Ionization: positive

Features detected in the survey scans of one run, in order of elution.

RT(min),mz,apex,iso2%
18.19,667.578,1.4e1,-
18.19,587.648,1.2e1,-
18.19,161.975,1.1e1,-
18.19,158.002,1.1e1,-
18.19,160.967,6.1e0,-
18.25,124.958,1.7e1,-
18.25,379.843,1.3e1,-
18.26,378.835,9.1e0,-
18.28,384.838,1.6e1,-
18.28,552.685,1.0e1,-
18.31,291.820,1.5e1,-
18.31,118.948,5.1e0,-
18.33,481.729,1.8e1,-
18.35,100.963,1.3e1,-
18.36,255.857,1.8e1,-
18.36,449.763,1.7e1,-
18.36,382.836,1.6e1,-
18.36,195.915,9.9e0,-
18.38,109.970,7.1e0,-
18.40,126.968,1.4e1,-
18.40,296.865,1.2e1,-
18.40,158.006,5.1e0,-
18.42,188.986,6.6e0,-
18.43,286.850,4.1e0,-
18.45,437.765,1.1e1,-
18.45,291.885,9.1e0,-
18.45,381.839,9.1e0,-
18.45,111.970,5.1e0,-
18.47,256.863,1.8e1,-
18.47,410.782,1.5e1,-
18.47,124.957,1.2e1,-
18.47,149.953,6.1e0,-
18.47,343.824,6.1e0,-
18.47,101.009,6.1e0,-
18.48,144.960,1.2e1,-
18.48,401.740,9.5e0,-
18.48,684.563,9.1e0,-
18.48,436.750,9.1e0,-
18.48,116.969,7.1e0,-
18.48,689.579,5.1e0,-
